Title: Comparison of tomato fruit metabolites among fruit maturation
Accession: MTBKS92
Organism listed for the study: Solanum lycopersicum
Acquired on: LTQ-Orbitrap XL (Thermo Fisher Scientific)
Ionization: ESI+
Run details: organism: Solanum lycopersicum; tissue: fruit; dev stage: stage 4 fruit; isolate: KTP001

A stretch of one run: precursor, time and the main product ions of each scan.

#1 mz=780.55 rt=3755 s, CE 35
m/z,Int.
370.97,0.09
375.75,0.29
377.61,0.14
438.79,0.40
465.21,0.05
480.92,0.23
498.25,0.14
500.30,1.00
502.06,0.31
502.86,0.17
517.89,0.29
518.73,0.08
520.32,0.81
547.98,0.04
555.38,0.07
556.29,0.06
596.11,0.13
604.13,0.09
605.96,0.11
608.34,0.12
627.56,0.10
630.94,0.13
647.04,0.09
663.37,0.07
669.06,0.14
671.13,0.07
692.56,0.18
697.23,0.69
698.39,0.24
700.74,0.18
737.42,0.51
744.06,0.21
744.82,0.17
762.16,0.64
763.45,0.33
780.61,0.11

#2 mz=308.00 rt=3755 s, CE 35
m/z,Int.
201.80,0.11
208.00,0.03
209.04,0.03
243.90,0.46
244.94,0.06
265.90,0.35
279.92,0.76
290.07,0.06
307.93,1.00

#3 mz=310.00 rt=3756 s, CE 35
m/z,Int.
201.96,0.05
203.82,0.07
243.92,0.14
245.88,0.32
247.00,0.04
267.86,0.40
281.89,0.86
292.02,0.10
309.89,1.00

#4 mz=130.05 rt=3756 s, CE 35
m/z,Int.
83.78,0.26
129.80,1.00

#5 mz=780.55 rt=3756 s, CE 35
m/z,Int.
290.00,0.33
307.76,0.10
322.22,0.35
447.85,0.10
479.04,0.19
497.19,0.09
500.14,1.00
500.77,0.08
502.08,0.60
510.01,0.06
518.40,0.88
520.23,0.92
521.44,0.11
534.62,0.15
547.17,0.09
550.28,0.24
575.49,0.07
587.31,0.14
588.19,0.07
589.01,0.15
597.11,0.40
607.43,0.12
623.07,0.10
663.53,0.20
664.41,0.07
676.54,0.17
692.38,0.19
697.33,0.20
699.49,0.26
720.20,0.12
743.20,0.26
744.17,0.28
748.87,0.06
762.75,0.33
763.57,0.09
780.50,0.29

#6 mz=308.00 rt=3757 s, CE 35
m/z,Int.
201.83,0.10
208.02,0.04
209.06,0.04
243.92,0.48
245.04,0.06
265.81,0.41
279.93,0.90
290.13,0.08
307.89,1.00

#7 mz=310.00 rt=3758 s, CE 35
m/z,Int.
201.90,0.04
203.88,0.07
244.04,0.15
245.92,0.34
246.95,0.05
267.85,0.41
281.88,0.82
292.04,0.12
309.94,1.00

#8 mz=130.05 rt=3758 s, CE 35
m/z,Int.
83.82,0.27
129.84,1.00

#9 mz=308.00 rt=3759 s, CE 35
m/z,Int.
201.90,0.14
207.95,0.04
208.93,0.04
243.93,0.47
244.96,0.05
265.87,0.37
279.86,0.86
290.07,0.05
307.90,1.00

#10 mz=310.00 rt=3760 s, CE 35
m/z,Int.
203.92,0.08
243.98,0.12
245.23,0.04
245.95,0.29
267.80,0.33
281.89,0.88
292.01,0.08
309.86,1.00

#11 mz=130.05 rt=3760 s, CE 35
m/z,Int.
83.81,0.20
129.87,1.00

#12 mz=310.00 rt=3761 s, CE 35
m/z,Int.
203.93,0.11
243.93,0.17
245.93,0.31
267.87,0.38
281.85,0.90
292.01,0.11
309.88,1.00

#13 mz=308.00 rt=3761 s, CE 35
m/z,Int.
201.91,0.12
209.06,0.04
243.98,0.47
244.95,0.05
265.84,0.35
279.90,0.86
290.05,0.06
307.87,1.00

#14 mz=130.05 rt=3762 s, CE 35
m/z,Int.
83.82,0.26
129.84,1.00

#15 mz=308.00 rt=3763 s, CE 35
m/z,Int.
201.85,0.10
207.93,0.04
209.08,0.05
243.97,0.46
244.97,0.07
265.85,0.36
279.91,0.84
290.01,0.10
307.90,1.00

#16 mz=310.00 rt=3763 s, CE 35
m/z,Int.
201.86,0.04
203.80,0.08
243.92,0.16
245.98,0.32
246.92,0.04
267.86,0.36
281.86,0.87
292.03,0.10
309.88,1.00

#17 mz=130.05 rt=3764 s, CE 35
m/z,Int.
83.81,0.29
129.83,1.00

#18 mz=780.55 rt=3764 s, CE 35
m/z,Int.
254.08,0.10
307.64,0.11
310.10,0.12
318.97,0.11
338.26,0.14
419.11,0.11
432.20,0.17
438.26,0.09
448.00,0.23
464.82,0.10
492.51,0.23
494.38,0.58
500.34,0.40
502.48,1.00
510.07,0.14
518.13,0.63
520.39,0.44
548.46,0.36
560.04,0.55
567.83,0.15
584.90,0.13
623.86,0.10
644.64,0.09
661.27,0.23
663.46,0.52
697.29,0.71
698.00,0.20
707.34,0.34
722.52,0.09
726.53,0.21
727.61,0.41
743.90,0.11
745.25,0.10
762.50,0.29
763.30,0.91
780.55,0.14

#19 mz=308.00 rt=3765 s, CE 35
m/z,Int.
201.84,0.11
207.97,0.04
208.93,0.04
243.93,0.48
245.03,0.06
265.84,0.37
279.91,0.84
289.96,0.07
307.90,1.00

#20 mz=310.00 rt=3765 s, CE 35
m/z,Int.
202.03,0.04
203.90,0.09
243.96,0.15
245.98,0.30
246.93,0.05
267.84,0.38
281.91,0.81
291.96,0.10
309.92,1.00

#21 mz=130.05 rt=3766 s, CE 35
m/z,Int.
83.79,0.27
129.83,1.00

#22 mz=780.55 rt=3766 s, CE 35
m/z,Int.
278.14,0.17
307.95,0.13
309.65,0.15
334.28,0.29
345.06,0.15
375.67,0.19
378.03,0.10
387.29,0.27
391.03,0.12
440.50,0.17
480.52,0.16
498.23,0.09
500.30,0.48
502.25,1.00
507.19,0.10
520.45,0.81
524.01,0.11
528.89,0.09
541.91,0.10
551.52,0.27
567.82,0.10
620.57,0.21
640.14,0.15
664.61,0.09
665.74,0.18
670.54,0.11
677.56,0.27
678.99,0.29
697.23,0.44
699.16,0.17
716.84,0.20
727.54,0.25
740.02,0.15
753.65,0.11
761.96,0.25
763.19,0.21

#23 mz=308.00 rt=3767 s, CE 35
m/z,Int.
201.90,0.11
208.95,0.03
243.89,0.48
245.00,0.07
265.84,0.36
279.89,0.80
290.00,0.07
307.93,1.00

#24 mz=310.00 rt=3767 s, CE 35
m/z,Int.
201.95,0.05
203.82,0.09
243.91,0.15
245.95,0.29
247.01,0.04
267.87,0.36
281.88,0.89
292.03,0.08
309.89,1.00

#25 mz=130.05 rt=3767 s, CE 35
m/z,Int.
83.78,0.27
129.82,1.00

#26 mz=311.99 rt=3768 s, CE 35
m/z,Int.
114.02,0.04
203.91,0.07
205.89,0.05
245.90,0.33
247.01,0.06
248.04,0.17
269.83,0.37
271.13,0.04
276.34,0.04
283.40,0.04
284.00,0.92
293.93,0.23
295.15,0.05
311.92,1.00

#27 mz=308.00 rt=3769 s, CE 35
m/z,Int.
201.89,0.13
243.88,0.49
244.96,0.08
265.81,0.36
279.87,0.83
290.16,0.07
307.92,1.00

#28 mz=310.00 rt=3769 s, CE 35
m/z,Int.
201.81,0.05
203.87,0.11
243.95,0.18
245.94,0.31
246.98,0.04
267.81,0.36
281.88,0.87
292.01,0.11
309.90,1.00

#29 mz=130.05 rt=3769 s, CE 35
m/z,Int.
83.82,0.26
129.79,1.00

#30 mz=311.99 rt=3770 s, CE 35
m/z,Int.
113.92,0.04
203.95,0.07
205.89,0.05
245.97,0.20
247.03,0.07
247.89,0.14
252.08,0.05
269.88,0.38
270.96,0.04
283.94,0.97
293.96,0.14
295.02,0.05
312.03,1.00

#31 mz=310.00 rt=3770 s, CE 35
m/z,Int.
201.89,0.05
203.94,0.09
243.93,0.15
245.99,0.33
246.93,0.04
267.86,0.38
281.88,0.94
292.03,0.12
309.88,1.00

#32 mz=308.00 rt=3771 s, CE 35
m/z,Int.
201.96,0.13
207.98,0.04
209.02,0.04
243.91,0.48
244.98,0.07
265.79,0.36
279.86,0.77
290.06,0.08
307.87,1.00

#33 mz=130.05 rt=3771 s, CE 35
m/z,Int.
83.84,0.26
129.85,1.00

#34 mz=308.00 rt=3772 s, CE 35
m/z,Int.
201.88,0.11
243.96,0.46
245.03,0.07
265.86,0.35
279.90,0.83
290.04,0.07
307.92,1.00

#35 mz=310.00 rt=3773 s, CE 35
m/z,Int.
201.88,0.04
203.83,0.08
243.88,0.15
245.98,0.32
246.90,0.04
267.88,0.36
281.90,0.80
292.06,0.10
309.96,1.00

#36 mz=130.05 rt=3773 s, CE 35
m/z,Int.
83.82,0.26
129.85,1.00

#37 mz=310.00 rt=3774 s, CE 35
m/z,Int.
201.95,0.04
203.85,0.08
243.94,0.15
245.17,0.04
245.96,0.28
246.96,0.04
267.86,0.40
281.91,0.76
292.04,0.10
309.89,1.00

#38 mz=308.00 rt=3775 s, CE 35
m/z,Int.
201.93,0.12
207.91,0.04
209.06,0.04
243.92,0.39
244.99,0.06
265.83,0.38
279.86,0.83
289.94,0.06
307.91,1.00

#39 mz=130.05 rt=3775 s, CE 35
m/z,Int.
83.80,0.26
129.85,1.00

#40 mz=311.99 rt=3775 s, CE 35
m/z,Int.
113.71,0.06
203.96,0.06
205.96,0.05
245.92,0.30
246.90,0.06
247.80,0.18
266.01,0.04
269.84,0.31
271.04,0.05
283.84,0.93
294.02,0.14
311.94,1.00
